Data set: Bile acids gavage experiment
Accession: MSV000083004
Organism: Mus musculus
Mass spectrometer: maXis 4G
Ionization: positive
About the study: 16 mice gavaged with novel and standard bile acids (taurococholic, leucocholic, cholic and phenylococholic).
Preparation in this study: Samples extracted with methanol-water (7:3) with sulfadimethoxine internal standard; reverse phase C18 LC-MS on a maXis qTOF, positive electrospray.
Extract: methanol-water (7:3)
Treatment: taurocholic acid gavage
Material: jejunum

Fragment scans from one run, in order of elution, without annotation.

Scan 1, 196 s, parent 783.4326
MZ abundance
527.3173 100
783.4377 57
257.1235 53
183.1516 41
528.3234 39
450.2343 39
211.1454 31
317.1820 30
580.3459 28
467.2576 27
324.2278 24
337.1513 21
765.4230 20
422.2390 18

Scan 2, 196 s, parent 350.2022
MZ abundance
120.0841 100
136.0796 83
244.1661 77
110.0747 62
129.1080 57
156.0780 50
131.0839 48
185.0942 48
86.1023 40
175.1221 38
130.0882 35
207.1136 33
147.1136 27
173.1292 25

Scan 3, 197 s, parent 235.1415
MZ abundance
110.0754 100
84.0876 20
178.1360 14
95.0661 9
130.0912 9
86.1025 9
223.1557 8
129.1051 8
120.0845 7
166.0638 7
220.1091 7
93.0482 7
111.0782 6
164.1225 5

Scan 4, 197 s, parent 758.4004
MZ abundance
243.1311 100
758.4009 66
314.1473 58
356.2140 48
244.1335 39
403.1900 35
669.3447 34
229.1546 34
344.1810 32
581.2933 24
185.1299 23
215.1414 22
357.2169 22
516.2758 22

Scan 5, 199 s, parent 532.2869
MZ abundance
159.0931 100
204.1335 54
129.1051 48
201.1225 40
187.1087 36
229.1517 30
215.1410 27
171.1145 26
247.1083 25
86.1006 24
231.0952 24
173.1264 19
143.1229 19
300.1523 19

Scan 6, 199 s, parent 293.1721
MZ abundance
110.0744 100
120.0840 84
228.1796 63
129.1041 62
136.0780 56
169.1346 42
84.0853 35
175.1203 34
147.0440 31
130.0888 29
256.1758 29
156.0778 29
147.1137 28
211.1573 28

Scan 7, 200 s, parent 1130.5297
MZ abundance
1130.5424 100
1055.5120 17
871.3849 13
942.4273 13
1056.5105 8
628.2880 8
503.2548 6
685.3156 6
602.2976 6
943.4210 6
872.3812 5
529.2281 5
731.3681 4
504.2480 3

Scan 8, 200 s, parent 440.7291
MZ abundance
229.1546 100
213.1248 81
215.1391 71
110.0759 60
201.1236 48
186.1251 40
214.1208 38
156.0786 34
357.1791 27
143.1208 27
136.0775 25
227.1017 25
116.0737 24
129.1051 22

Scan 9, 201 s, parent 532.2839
MZ abundance
129.1065 100
159.0932 90
187.1073 61
171.1145 49
215.1373 45
143.1193 44
86.1019 43
204.1346 38
173.1272 36
201.1230 36
230.1442 33
120.0850 33
229.1518 33
231.0911 28

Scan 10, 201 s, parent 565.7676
MZ abundance
189.1249 100
529.2250 47
214.1172 47
529.1290 46
409.0905 42
279.1311 41
315.1333 37
427.1021 34
379.0757 33
201.0874 32
511.1223 32
547.1403 30
285.1558 30
187.0746 29

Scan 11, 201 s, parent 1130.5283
MZ abundance
1130.5258 100
1055.4799 17
942.4126 16
628.2938 10
871.3785 10
1056.5002 8
943.4178 7
602.3185 6
529.2068 5
629.2950 5
503.2521 5
603.3001 4
872.3730 4
529.2455 4

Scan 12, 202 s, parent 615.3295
MZ abundance
227.1025 100
201.1243 35
199.1068 34
229.1523 31
445.2275 31
326.1711 29
143.1207 27
229.1190 24
215.1391 24
300.1546 24
272.1622 20
217.1183 20
185.1674 20
243.1320 19

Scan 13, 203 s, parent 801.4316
MZ abundance
415.2154 100
599.3355 93
528.3016 68
397.2066 58
486.2529 58
203.1038 44
468.2428 37
274.1400 35
286.1793 34
600.3395 28
581.3293 27
243.1361 27
326.1707 26
357.2079 23

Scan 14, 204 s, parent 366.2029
MZ abundance
110.0741 100
136.0793 83
173.1290 48
156.0791 36
175.1198 36
201.1229 32
84.0859 30
86.1007 29
137.0831 27
129.1044 26
147.1149 23
120.0826 23
223.1551 22
207.1139 22

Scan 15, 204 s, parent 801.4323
MZ abundance
599.3393 100
415.2170 83
528.3037 60
486.2536 54
203.1036 46
397.2065 37
600.3374 33
286.1733 28
468.2436 27
314.1703 26
801.4365 22
229.1533 22
581.3277 20
357.2093 20

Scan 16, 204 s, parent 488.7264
MZ abundance
120.0847 100
276.1340 31
229.1206 31
376.1833 28
343.2076 26
215.1387 26
255.1444 22
458.2348 22
211.1469 21
129.1039 21
244.0916 20
183.1484 17
177.1036 17
201.1252 17

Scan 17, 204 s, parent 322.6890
MZ abundance
201.1228 100
129.1053 72
175.1210 67
120.0845 59
158.0954 42
229.1206 37
110.0740 34
156.0784 33
86.1017 31
215.1147 31
116.0779 31
159.0957 28
183.1120 28
147.1143 19

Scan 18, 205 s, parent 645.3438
MZ abundance
318.1281 100
215.1384 68
213.0872 51
187.1449 36
185.0927 17
201.1229 16
319.1312 14
86.1014 13
129.1050 11
187.1099 10
227.1034 10
314.1721 10
197.1307 10
431.2117 9

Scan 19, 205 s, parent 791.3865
MZ abundance
578.2797 100
211.1447 45
579.2812 36
368.1440 35
791.3763 32
214.1189 31
183.1505 30
503.2501 28
374.2032 28
293.1126 24
186.1260 19
311.1700 17
375.2036 14
244.1326 14

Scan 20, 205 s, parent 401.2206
MZ abundance
183.1499 100
86.1014 57
215.1393 50
110.0750 42
201.1237 36
143.1189 32
244.1654 27
211.1454 26
185.1308 25
171.1127 25
129.1057 25
203.1025 24
175.1195 22
136.0798 20

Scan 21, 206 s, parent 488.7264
MZ abundance
120.0839 100
276.1335 45
343.2079 36
376.1835 33
229.1195 30
279.1312 28
255.1436 27
229.1536 26
458.2314 25
177.1023 24
201.1252 23
244.0921 22
263.1393 21
129.1056 21

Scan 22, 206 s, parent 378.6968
MZ abundance
156.0779 100
120.0836 70
110.0751 61
187.1073 52
129.1032 48
173.1295 25
86.1028 21
143.1212 20
187.1451 19
217.0845 19
269.1611 15
235.1059 15
201.1247 13
136.0777 13

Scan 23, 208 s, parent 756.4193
MZ abundance
272.1595 100
467.2594 53
485.2704 29
457.2765 21
371.2255 21
368.1913 20
243.1356 19
439.2610 19
197.1310 17
327.1995 17
229.1546 16
215.1357 15
230.1113 15
169.1365 14

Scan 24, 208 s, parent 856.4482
MZ abundance
856.4451 100
628.3028 89
229.1538 52
668.3799 48
629.3031 31
611.2904 27
555.2896 27
230.1546 26
443.2231 23
415.2265 21
651.3375 21
518.2756 20
517.2761 20
373.1619 19

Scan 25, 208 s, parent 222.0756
MZ abundance
162.0561 100
116.0527 93
144.0472 57
134.0629 50
84.0869 18
110.0756 16
92.0558 11
148.0422 11
163.0593 11
106.0678 11
117.0580 9
107.0532 9
145.0518 7
89.0418 6

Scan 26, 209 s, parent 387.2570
MZ abundance
143.1219 100
129.1044 44
110.0741 44
116.0753 35
86.1015 33
201.1253 27
171.1145 23
141.1037 17
157.1001 16
84.0852 13
84.0504 13
120.0842 13
173.1314 12
187.1077 12

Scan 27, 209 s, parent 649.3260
MZ abundance
279.1348 100
201.1226 45
215.1394 42
187.1068 38
120.0849 35
169.0957 33
249.1240 32
319.1404 32
201.0863 31
129.1055 30
280.1340 30
143.1206 29
157.0988 28
649.3264 28

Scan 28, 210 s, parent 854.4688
MZ abundance
668.3697 100
555.2872 67
651.3505 40
538.2595 38
854.4679 36
669.3741 26
652.3531 24
556.2956 19
229.1533 19
640.3833 18
623.3623 17
442.2010 17
427.2258 16
527.2977 16

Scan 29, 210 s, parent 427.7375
MZ abundance
215.1394 100
229.1549 58
187.1084 49
185.1663 19
216.1439 16
173.1305 13
201.1235 12
197.1281 11
200.1056 11
213.1599 10
169.1358 10
136.0790 9
188.1087 8
86.1007 7

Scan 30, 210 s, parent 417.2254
MZ abundance
143.1206 100
201.1224 92
187.1105 74
86.1021 68
229.1575 57
197.1277 52
173.1310 52
272.1593 50
129.1068 46
171.1153 44
159.1087 43
227.1788 38
175.1214 36
199.1817 35

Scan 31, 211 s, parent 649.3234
MZ abundance
279.1330 100
129.1037 55
201.1222 48
229.1192 40
136.0793 37
187.1098 33
258.1102 32
229.1575 31
215.1386 29
293.1105 28
143.1199 28
243.1345 27
244.0940 26
422.1591 24

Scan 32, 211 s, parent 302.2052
MZ abundance
86.1023 100
143.1192 82
110.0754 43
120.0843 31
84.0865 27
129.1050 19
130.0882 15
130.0677 13
87.1054 11
103.0583 8
115.0905 8
141.1049 6
152.1074 6
188.0731 6

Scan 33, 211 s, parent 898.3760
MZ abundance
898.3840 100
635.2657 61
722.2897 51
636.2722 30
522.1796 29
504.1704 28
320.1226 24
229.1555 24
791.3137 23
617.2458 20
809.3239 18
599.3369 18
723.3032 16
704.2915 16

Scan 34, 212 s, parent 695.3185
MZ abundance
272.1592 100
260.1240 93
472.2728 81
695.3210 78
373.2085 77
345.2123 72
229.1553 71
203.1031 66
693.3381 61
242.1135 58
692.3583 57
187.1098 49
270.1779 48
692.3184 47

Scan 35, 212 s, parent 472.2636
MZ abundance
229.1543 100
200.1397 54
213.1233 48
201.1264 42
129.1038 41
228.1353 34
286.1763 32
186.0897 32
229.1192 30
244.1288 29
244.1687 27
187.1089 26
215.1391 26
243.1345 25

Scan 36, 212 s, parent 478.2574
MZ abundance
201.1238 100
263.1397 88
147.0784 64
217.1175 56
110.0758 54
120.0868 45
231.1122 45
129.1046 44
136.0775 43
156.0776 42
173.1289 39
143.1200 34
197.1257 34
476.2671 33

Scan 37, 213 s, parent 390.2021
MZ abundance
110.0760 100
129.1049 89
156.0788 43
136.0802 41
86.1016 41
147.1161 40
175.1205 37
209.1390 36
348.1652 36
84.0869 35
201.1245 35
130.0904 34
188.0719 33
143.1209 28

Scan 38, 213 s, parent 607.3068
MZ abundance
244.1292 100
187.1458 34
215.1395 21
147.0786 19
245.1306 17
391.1961 12
120.0842 12
227.1028 7
201.1220 7
219.1514 7
229.1527 6
230.0767 6
217.1362 5
243.1344 4

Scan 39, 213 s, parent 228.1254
MZ abundance
110.0745 100
84.0863 27
156.0777 25
170.0593 20
129.1018 13
130.0684 13
111.0784 12
159.0908 12
86.1028 11
132.0818 11
175.1173 10
142.0693 10
95.0656 9
120.0835 8

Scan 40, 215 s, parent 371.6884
MZ abundance
156.0786 100
110.0755 54
86.1015 49
131.0844 39
197.1306 33
215.1382 25
243.1345 21
129.1047 21
157.1353 14
269.1611 14
84.0864 11
120.0846 10
131.1218 10
242.1490 9

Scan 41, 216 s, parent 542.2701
MZ abundance
229.1535 100
215.1392 42
187.1460 37
313.1801 28
202.0835 28
458.2284 25
201.1247 23
293.1499 22
244.1287 16
243.1694 15
199.1805 15
217.1182 15
279.1685 15
183.1518 15

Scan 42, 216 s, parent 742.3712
MZ abundance
742.3776 100
156.0788 99
269.1628 50
272.1608 27
229.1546 25
440.2182 20
456.2012 20
474.2167 19
384.1864 18
120.0856 16
230.1068 16
227.1424 16
110.0751 16
227.1018 15

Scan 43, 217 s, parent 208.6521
MZ abundance
110.0753 100
84.0869 33
175.1174 27
112.0905 18
130.0860 16
129.1032 14
116.0750 13
79.0610 12
103.0607 10
157.1143 10
130.1026 9
85.0880 8
93.0476 8
130.0654 7

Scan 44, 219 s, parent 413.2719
MZ abundance
110.0757 100
129.1036 80
183.1491 47
120.0850 46
86.1023 40
157.1359 39
229.1556 38
84.0851 33
171.1139 33
156.0795 32
170.0667 32
136.0799 28
102.0599 28
116.0750 27

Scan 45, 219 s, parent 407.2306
MZ abundance
110.0753 100
201.1241 75
129.1051 70
369.2253 53
86.1008 52
156.0798 49
120.0839 45
244.1634 41
166.0875 37
175.1185 32
102.0588 31
173.1328 30
215.1401 28
183.1496 28

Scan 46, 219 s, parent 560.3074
MZ abundance
310.1742 100
213.1232 87
201.1223 53
102.0597 39
129.1054 36
110.0748 33
171.0787 33
197.1279 33
143.1225 31
300.1189 31
116.0755 31
189.0879 29
215.1398 29
229.1182 29

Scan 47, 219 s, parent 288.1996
MZ abundance
110.0759 100
84.0863 83
120.0830 45
129.1044 35
130.0662 22
86.1022 21
176.1250 17
91.0588 16
139.0897 16
115.0573 16
130.0928 15
138.0973 14
132.0829 13
85.0899 13

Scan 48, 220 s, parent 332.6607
MZ abundance
156.0788 100
110.0750 96
129.1067 66
136.0783 56
120.0828 48
173.1286 45
235.1213 33
175.1217 32
130.0889 25
253.1288 21
147.1160 20
84.0851 20
195.1141 18
159.0951 15

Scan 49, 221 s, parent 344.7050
MZ abundance
187.1449 100
244.1653 92
147.1155 55
129.1051 55
110.0759 55
156.0796 37
86.1014 36
84.0855 33
215.1405 26
130.0890 24
120.0824 20
185.1656 17
173.1304 15
226.1564 15

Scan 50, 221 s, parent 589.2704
MZ abundance
185.1291 100
157.1346 89
589.2703 22
229.1564 21
587.3640 19
357.1795 16
187.1098 15
86.1020 15
215.1376 15
244.1298 15
272.1720 14
201.1228 14
263.1409 13
586.3589 13

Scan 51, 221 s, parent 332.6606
MZ abundance
156.0782 100
110.0755 80
136.0794 55
84.0863 50
120.0855 32
129.1049 30
173.1291 29
235.1151 26
175.1202 24
253.1276 20
147.1150 19
201.1248 19
86.1020 19
237.1264 17

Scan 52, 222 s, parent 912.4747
MZ abundance
912.4791 100
563.2595 12
229.1505 9
503.3106 9
909.4496 9
442.1863 9
910.4663 9
203.1006 8
669.3258 8
213.1205 8
637.3278 7
215.1401 7
908.4606 7
300.1395 6

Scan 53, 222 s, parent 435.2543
MZ abundance
185.1658 100
227.1036 93
129.1050 71
199.1096 69
86.1013 66
318.1748 60
110.0761 57
156.0780 47
136.0789 41
431.2598 40
120.0829 33
215.1400 31
130.0911 29
213.1605 29

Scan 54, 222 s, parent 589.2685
MZ abundance
185.1290 100
157.1344 79
229.1554 29
129.1057 18
215.1387 18
357.1793 17
284.1945 17
120.0821 16
243.1317 16
244.1284 16
586.3417 13
587.3384 13
173.1304 13
86.1021 12

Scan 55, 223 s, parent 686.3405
MZ abundance
229.1521 100
260.1229 72
373.2112 67
345.2123 67
203.1032 63
472.2713 56
459.2100 38
684.3846 37
684.3586 35
244.1641 32
213.1259 29
229.1230 29
279.1341 28
187.1064 28

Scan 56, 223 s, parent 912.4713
MZ abundance
910.4714 100
229.1517 95
244.1285 73
215.1375 71
766.3702 60
201.1235 59
350.2104 55
664.3239 53
813.4138 53
676.3515 52
213.1253 50
909.4532 49
358.1727 49
237.1300 47

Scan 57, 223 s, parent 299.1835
MZ abundance
110.0752 100
156.0774 71
129.1052 67
120.0833 48
84.0864 28
147.1150 28
175.1194 25
86.1001 22
116.0744 19
159.0930 17
166.0621 17
197.1045 16
158.0898 15
243.1093 15

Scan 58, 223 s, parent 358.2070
MZ abundance
129.1055 100
110.0753 56
156.0782 45
86.1012 43
201.1243 38
147.1171 31
175.1206 28
84.0858 25
120.0850 22
215.1398 22
130.0903 18
156.1031 17
143.1212 16
136.0768 15

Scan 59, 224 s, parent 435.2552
MZ abundance
185.1658 100
227.1011 47
86.1015 38
129.1056 38
318.1776 33
199.1075 32
204.1350 28
431.2612 27
329.1802 23
110.0748 20
213.1609 17
340.1826 16
147.1145 15
156.0792 15

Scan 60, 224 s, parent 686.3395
MZ abundance
229.1553 100
373.2049 85
686.3454 54
345.2075 49
279.1306 44
472.2706 40
260.1284 39
683.3991 37
203.1045 33
684.3341 30
684.4012 26
280.1382 24
242.1168 23
459.2109 22

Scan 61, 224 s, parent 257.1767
MZ abundance
110.0755 100
84.0864 48
175.1207 48
120.0834 42
129.1053 41
112.0930 39
183.1552 26
242.1983 26
156.0808 24
115.0895 21
86.0995 21
157.1090 18
167.0913 16
176.1173 16

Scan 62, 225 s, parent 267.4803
MZ abundance
110.0759 100
124.0907 42
84.0862 33
156.0788 30
136.0786 25
129.1049 25
170.0950 23
175.1181 15
178.1384 14
120.0827 13
223.1557 12
159.0902 12
86.1003 11
235.1189 10

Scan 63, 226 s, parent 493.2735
MZ abundance
493.2783 100
129.1056 22
229.1554 13
265.0828 11
229.1989 11
201.1222 10
110.0733 10
187.1105 9
120.0819 9
237.1293 8
464.2529 8
171.1130 7
173.1294 7
147.0778 7

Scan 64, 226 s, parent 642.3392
MZ abundance
214.1191 100
642.3424 82
229.1527 72
285.1192 66
186.0879 39
136.0789 37
129.1043 33
398.2035 31
110.0749 30
86.1024 30
201.1244 28
215.1335 26
202.0829 26
240.1329 26

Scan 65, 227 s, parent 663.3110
MZ abundance
628.3412 100
660.3845 39
629.3516 32
403.2176 27
661.3621 26
253.1285 23
386.1630 22
535.2126 22
275.1320 21
303.1314 21
368.1543 20
229.1537 20
517.2128 20
361.1812 19

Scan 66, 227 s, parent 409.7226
MZ abundance
129.1061 100
110.0763 92
120.0839 51
173.0939 49
84.0871 49
136.0777 44
130.0896 44
187.1076 41
369.2201 36
253.1220 35
311.1709 35
175.1213 34
86.1012 31
244.1309 28

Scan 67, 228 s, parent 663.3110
MZ abundance
628.3369 100
663.3125 35
517.2013 29
660.3832 28
386.1653 27
661.3372 27
361.1797 26
303.1291 26
629.3377 25
215.1416 23
660.3458 21
285.1156 21
368.1536 20
661.3865 20

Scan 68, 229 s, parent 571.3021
MZ abundance
244.1670 100
129.1054 64
215.1408 61
571.3016 60
213.1608 57
229.1544 57
211.1453 56
185.1656 55
201.1263 54
110.0750 50
199.1081 39
243.1361 37
553.2920 36
227.1075 33

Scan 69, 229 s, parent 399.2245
MZ abundance
110.0759 100
223.1543 69
129.1054 66
156.0780 65
212.1040 51
170.0929 50
201.1260 48
244.1653 46
183.1502 45
178.1345 43
147.1152 37
86.1000 34
136.0775 34
120.0833 33

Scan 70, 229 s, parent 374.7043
MZ abundance
110.0750 100
129.1051 76
173.1304 75
120.0845 72
244.1669 70
197.1285 61
183.1510 60
156.0779 57
147.1158 57
215.1422 46
201.1238 44
211.1423 43
84.0860 41
136.0791 32

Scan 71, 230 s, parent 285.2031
MZ abundance
110.0757 100
244.1648 93
147.1159 89
84.0853 55
130.0884 51
129.1050 45
86.1029 36
175.1199 35
245.1680 31
112.0897 28
156.0794 28
226.1582 25
116.0729 23
136.0801 20

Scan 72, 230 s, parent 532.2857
MZ abundance
271.1405 100
335.2391 58
129.1055 55
460.2496 51
478.2615 41
215.1404 35
173.0953 31
277.1171 28
173.1300 27
234.1249 26
244.1643 26
120.0831 23
418.2061 23
263.1375 22

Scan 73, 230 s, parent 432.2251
MZ abundance
185.1655 100
227.1036 64
129.1047 62
187.1443 58
215.1386 51
110.0757 47
156.0807 46
201.1227 46
318.1786 45
245.1276 37
204.1353 35
86.1020 32
199.1075 32
217.1348 31

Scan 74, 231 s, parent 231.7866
MZ abundance
110.0751 100
170.0630 27
130.0690 26
202.1065 14
159.0937 13
115.0590 13
132.0822 13
129.1061 12
84.0842 10
142.0674 8
117.0582 7
171.0654 7
111.0835 7
175.0956 7

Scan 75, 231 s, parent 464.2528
MZ abundance
230.0763 100
129.1057 80
110.0746 78
202.0821 63
201.1222 62
120.0852 62
86.1013 55
215.1393 51
156.0773 46
175.1194 40
116.0738 39
173.1295 37
263.1393 35
185.0564 35

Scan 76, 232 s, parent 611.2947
MZ abundance
244.1285 100
245.1316 15
215.1395 15
155.0823 11
229.1548 10
147.0809 9
230.1127 8
173.1302 8
169.0993 7
428.2491 7
86.1017 7
387.2213 7
186.0839 6
301.0642 6

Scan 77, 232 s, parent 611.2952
MZ abundance
244.1284 100
129.1032 11
215.1388 10
245.1321 9
186.0877 8
201.1217 7
229.1533 6
155.0812 6
428.2455 6
86.1016 6
257.1244 6
147.0784 6
173.1298 5
301.0700 5

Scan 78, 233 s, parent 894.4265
MZ abundance
651.3096 100
894.4293 92
462.2574 32
244.1277 29
623.3187 22
195.0854 22
538.2203 22
652.3031 21
892.4906 21
891.4878 18
173.1259 13
215.1437 13
204.0903 12
891.4067 12

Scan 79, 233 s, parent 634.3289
MZ abundance
245.1246 100
217.1342 54
244.1657 53
228.1397 45
229.1483 38
462.2694 36
634.3215 35
258.1091 35
201.1242 33
229.1207 29
631.3650 29
215.1364 28
632.3273 28
246.1299 27

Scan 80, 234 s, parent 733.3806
MZ abundance
475.7360 100
476.2393 50
480.2804 32
462.2642 18
731.3853 13
476.7397 13
215.1421 11
126.0229 10
730.3709 9
201.1181 8
617.2975 8
244.1252 8
731.3342 8
733.3764 7

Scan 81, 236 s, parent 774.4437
MZ abundance
480.2745 100
481.2783 32
462.2651 31
516.2968 24
498.2861 18
482.2764 10
463.2686 10
517.2991 7
499.2877 7
126.0251 3
337.2490 3
494.2543 3
355.2587 3
518.2997 2

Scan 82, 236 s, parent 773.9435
MZ abundance
480.2766 100
481.2790 28
462.2664 27
516.2979 21
498.2874 18
482.2775 10
463.2694 8
517.3014 7
499.2907 6
337.2513 3
355.2629 2
126.0251 2
464.2651 2

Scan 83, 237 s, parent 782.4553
MZ abundance
480.2742 100
516.2908 30
481.2762 27
462.2616 18
538.2770 15
498.2828 15
517.3013 13
463.2620 8
482.2693 8
539.2749 6
499.2779 5
462.2148 5
478.2474 4
533.2938 3

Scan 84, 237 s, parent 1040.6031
MZ abundance
480.2771 100
516.3038 72
1031.5933 53
1032.5923 41
481.2790 24
498.2874 18
1033.6002 14
482.2771 12
462.2745 12
517.3093 12
518.2911 8
533.3248 8
483.2802 6
1034.5820 6

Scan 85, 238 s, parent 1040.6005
MZ abundance
480.2750 100
516.2968 48
1031.5955 38
481.2789 33
1032.5985 28
517.2976 21
482.2839 20
498.2802 20
1033.6136 14
538.2773 14
462.2685 10
1034.6404 8
499.2826 7
518.2968 7

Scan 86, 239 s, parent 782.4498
MZ abundance
480.2755 100
481.2791 32
516.3009 27
538.2864 20
462.2653 18
498.2884 14
482.2816 12
539.2814 8
517.2977 8
244.1280 5
533.3267 5
499.2821 5
500.2860 4
534.3507 3

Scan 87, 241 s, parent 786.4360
MZ abundance
480.2729 100
481.2785 40
538.2827 30
498.2849 26
462.2682 18
482.2744 18
786.4321 16
516.2994 16
539.2857 10
499.2930 10
337.2519 6
126.0261 6
517.2956 6
500.2828 6

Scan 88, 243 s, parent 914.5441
MZ abundance
284.1954 100
399.2600 85
229.1559 38
480.2798 35
171.1168 18
471.2557 17
285.1996 16
400.2604 13
116.0764 12
481.2828 11
401.2191 11
401.2747 9
230.1528 8
325.1856 6

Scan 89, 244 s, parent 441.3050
MZ abundance
177.0549 100
229.1569 72
185.1656 46
145.0316 38
86.1026 29
116.0757 20
199.1818 17
147.0463 16
213.1584 15
117.0367 14
204.1004 12
215.1383 12
178.0598 10
248.1281 10

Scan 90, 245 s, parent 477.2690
MZ abundance
187.1441 100
126.0246 81
337.2490 53
120.0847 31
215.1387 28
319.2400 27
159.1184 26
355.2604 24
161.1347 19
208.0648 19
147.1193 19
145.1029 18
462.2650 18
199.1488 17

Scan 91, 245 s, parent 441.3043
MZ abundance
177.0560 100
229.1524 51
145.0309 41
185.1691 28
86.1031 15
120.0817 13
199.1796 13
183.1473 13
265.1553 11
186.1709 10
149.0639 9
211.1457 9
277.1177 8
178.0588 8
